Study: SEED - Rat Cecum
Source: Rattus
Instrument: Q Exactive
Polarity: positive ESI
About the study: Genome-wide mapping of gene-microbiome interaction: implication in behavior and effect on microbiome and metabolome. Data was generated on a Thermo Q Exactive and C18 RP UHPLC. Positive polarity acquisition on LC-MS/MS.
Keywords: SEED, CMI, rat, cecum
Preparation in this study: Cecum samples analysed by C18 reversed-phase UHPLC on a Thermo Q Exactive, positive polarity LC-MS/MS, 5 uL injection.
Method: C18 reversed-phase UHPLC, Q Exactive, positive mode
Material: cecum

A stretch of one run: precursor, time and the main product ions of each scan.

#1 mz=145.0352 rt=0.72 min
pico 62.9294 intens. 14
pico 84.9596 intens. 9
pico 97.0075 intens. 8
pico 103.9552 intens. 10
pico 121.9660 intens. 81
pico 122.0191 intens. 100

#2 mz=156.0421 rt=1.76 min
pico 50.9835 intens. 4
pico 72.9373 intens. 81
pico 73.9378 intens. 4
pico 74.0969 intens. 10
pico 83.9297 intens. 5
pico 84.9023 intens. 4
pico 90.9476 intens. 35
pico 113.9636 intens. 100
pico 114.9652 intens. 7
pico 115.9635 intens. 9
pico 131.9742 intens. 49
pico 132.9582 intens. 4
pico 132.9745 intens. 6
pico 156.0418 intens. 90

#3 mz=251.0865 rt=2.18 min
pico 53.0203 intens. 3
pico 53.9027 intens. 3
pico 204.1378 intens. 26
pico 205.1410 intens. 7
pico 225.2642 intens. 4
pico 251.0864 intens. 100

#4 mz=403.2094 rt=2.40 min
pico 63.9630 intens. 3
pico 70.0656 intens. 6
pico 71.0159 intens. 4
pico 84.0810 intens. 7
pico 86.0964 intens. 10
pico 107.1094 intens. 4
pico 370.6959 intens. 5
pico 403.2094 intens. 100

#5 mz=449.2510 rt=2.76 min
pico 86.0966 intens. 2
pico 431.2396 intens. 13
pico 449.2506 intens. 100

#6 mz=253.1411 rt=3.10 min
pico 89.8933 intens. 7
pico 253.1408 intens. 100

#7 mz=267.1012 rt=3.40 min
pico 86.1051 intens. 4
pico 107.0491 intens. 18
pico 133.1153 intens. 5
pico 204.8913 intens. 6
pico 207.0809 intens. 16
pico 221.0957 intens. 30
pico 225.0907 intens. 40
pico 239.1069 intens. 8
pico 249.0916 intens. 61
pico 249.1484 intens. 20
pico 267.0982 intens. 100

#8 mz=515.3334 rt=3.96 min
pico 69.9825 intens. 4
pico 180.1025 intens. 6
pico 375.0897 intens. 21
pico 445.1686 intens. 17
pico 515.3358 intens. 100

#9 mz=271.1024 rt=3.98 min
pico 66.0156 intens. 3
pico 84.9597 intens. 6
pico 86.0675 intens. 3
pico 87.9769 intens. 29
pico 147.1165 intens. 4
pico 174.9004 intens. 3
pico 248.8994 intens. 5
pico 253.1948 intens. 4
pico 260.9689 intens. 3
pico 271.1023 intens. 100

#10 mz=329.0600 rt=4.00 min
pico 80.9479 intens. 100
pico 235.0507 intens. 7
pico 237.0456 intens. 14
pico 260.0614 intens. 14

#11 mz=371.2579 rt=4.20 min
pico 81.0699 intens. 13
pico 95.0854 intens. 12
pico 131.0853 intens. 15
pico 157.1014 intens. 32
pico 159.1168 intens. 34
pico 173.1317 intens. 16
pico 175.1122 intens. 13
pico 211.1491 intens. 12
pico 213.1631 intens. 12
pico 227.1793 intens. 28
pico 335.2381 intens. 15
pico 353.2466 intens. 96
pico 354.2523 intens. 14
pico 371.2599 intens. 100

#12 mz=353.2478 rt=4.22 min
pico 58.0352 intens. 5
pico 95.0853 intens. 8
pico 129.0700 intens. 5
pico 129.1633 intens. 6
pico 145.1010 intens. 8
pico 146.0444 intens. 6
pico 147.1162 intens. 9
pico 157.1008 intens. 13
pico 159.1170 intens. 26
pico 183.8875 intens. 6
pico 211.1480 intens. 9
pico 335.2367 intens. 22
pico 344.3473 intens. 7
pico 353.2493 intens. 100

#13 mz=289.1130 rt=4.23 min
pico 62.9821 intens. 11
pico 90.9765 intens. 13
pico 95.0856 intens. 5
pico 105.0035 intens. 100
pico 109.1011 intens. 4
pico 121.1004 intens. 3
pico 135.1178 intens. 4
pico 250.7398 intens. 3

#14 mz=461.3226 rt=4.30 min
pico 65.9912 intens. 4
pico 122.8682 intens. 6
pico 168.9228 intens. 5
pico 179.1369 intens. 5
pico 389.2512 intens. 100
pico 400.4383 intens. 5
pico 429.6835 intens. 6
pico 442.3871 intens. 7
pico 461.3236 intens. 81

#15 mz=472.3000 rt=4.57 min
pico 62.9574 intens. 4
pico 243.9134 intens. 6
pico 294.0219 intens. 7
pico 305.8945 intens. 6
pico 370.8290 intens. 5
pico 431.2762 intens. 9
pico 472.3018 intens. 100

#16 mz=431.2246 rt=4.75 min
pico 81.0699 intens. 2
pico 105.0705 intens. 1
pico 115.1530 intens. 2
pico 141.0279 intens. 2
pico 159.1176 intens. 2
pico 195.1276 intens. 2
pico 255.2104 intens. 3
pico 400.4773 intens. 2
pico 431.2257 intens. 100

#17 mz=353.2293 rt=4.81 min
pico 95.0076 intens. 5
pico 95.0854 intens. 7
pico 107.0855 intens. 6
pico 157.1011 intens. 12
pico 159.1171 intens. 10
pico 171.1170 intens. 7
pico 185.1324 intens. 8
pico 211.1465 intens. 7
pico 245.1529 intens. 8
pico 272.7341 intens. 6
pico 299.2377 intens. 11
pico 312.7670 intens. 5
pico 335.2364 intens. 11
pico 353.2306 intens. 100

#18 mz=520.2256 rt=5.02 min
pico 54.9435 intens. 5
pico 108.0808 intens. 8
pico 153.8881 intens. 8
pico 166.0858 intens. 6
pico 168.1017 intens. 41
pico 228.0475 intens. 100
pico 233.0009 intens. 7
pico 293.1844 intens. 14
pico 301.9247 intens. 7

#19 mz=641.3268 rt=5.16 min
pico 212.0654 intens. 36
pico 224.0657 intens. 100
pico 225.0694 intens. 7
pico 315.1673 intens. 18
pico 337.1493 intens. 63
pico 338.1531 intens. 4
pico 349.1492 intens. 9

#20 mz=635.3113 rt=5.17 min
pico 224.0595 intens. 20
pico 242.0700 intens. 9
pico 331.1332 intens. 10
pico 343.1371 intens. 3
pico 349.1430 intens. 100
pico 350.1459 intens. 5
pico 367.1548 intens. 21
pico 385.1439 intens. 4
pico 456.2184 intens. 10
pico 510.2258 intens. 11

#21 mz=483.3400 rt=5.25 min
pico 256.7475 intens. 5
pico 387.2451 intens. 5
pico 397.9266 intens. 5
pico 413.3048 intens. 24
pico 431.3177 intens. 8
pico 483.3456 intens. 100

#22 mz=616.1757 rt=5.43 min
pico 77.9632 intens. 5
pico 100.9722 intens. 4
pico 134.1167 intens. 5
pico 498.1473 intens. 20
pico 557.1609 intens. 50
pico 609.3871 intens. 6
pico 616.1774 intens. 100

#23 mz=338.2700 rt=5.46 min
pico 76.9173 intens. 5
pico 80.9482 intens. 6
pico 90.8811 intens. 5
pico 140.9483 intens. 6
pico 150.0983 intens. 5
pico 209.1320 intens. 7
pico 255.1734 intens. 8
pico 319.2397 intens. 9
pico 321.2575 intens. 22
pico 338.2652 intens. 100

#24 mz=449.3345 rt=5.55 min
pico 75.0265 intens. 11
pico 140.9089 intens. 6
pico 159.1166 intens. 8
pico 241.0525 intens. 7
pico 308.9384 intens. 7
pico 449.3326 intens. 100

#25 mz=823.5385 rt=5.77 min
pico 51.0187 intens. 4
pico 62.9145 intens. 6
pico 139.8378 intens. 6
pico 166.8694 intens. 7
pico 245.8268 intens. 6
pico 277.2089 intens. 6
pico 360.8912 intens. 7
pico 413.2371 intens. 50
pico 431.2459 intens. 73
pico 449.2563 intens. 100
pico 450.2614 intens. 10
pico 462.5663 intens. 7
pico 467.2664 intens. 12
pico 776.6332 intens. 7

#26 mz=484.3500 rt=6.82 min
pico 51.0734 intens. 7
pico 58.8978 intens. 8
pico 80.9479 intens. 10
pico 83.1151 intens. 10
pico 232.8583 intens. 9
pico 342.3092 intens. 13
pico 347.2618 intens. 14
pico 471.6622 intens. 11
pico 484.3469 intens. 100

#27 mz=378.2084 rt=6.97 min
pico 90.9477 intens. 3
pico 157.9105 intens. 4
pico 333.1503 intens. 5
pico 335.1655 intens. 31
pico 337.1815 intens. 100
pico 338.1862 intens. 15
pico 353.1794 intens. 4
pico 355.1916 intens. 45
pico 356.1956 intens. 6

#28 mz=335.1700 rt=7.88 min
pico 80.9480 intens. 8
pico 99.0030 intens. 6
pico 148.8678 intens. 5
pico 185.7731 intens. 5
pico 237.0561 intens. 6
pico 267.2581 intens. 6
pico 268.0227 intens. 6
pico 328.1844 intens. 6
pico 331.1350 intens. 19
pico 333.1492 intens. 45
pico 335.1662 intens. 100

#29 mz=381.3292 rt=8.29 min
pico 73.8773 intens. 5
pico 87.9337 intens. 4
pico 129.0477 intens. 22
pico 145.0426 intens. 33
pico 149.0898 intens. 4
pico 184.8895 intens. 5
pico 322.0290 intens. 6
pico 381.3296 intens. 100

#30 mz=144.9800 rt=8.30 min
pico 62.9294 intens. 20
pico 103.9554 intens. 17
pico 121.9660 intens. 100
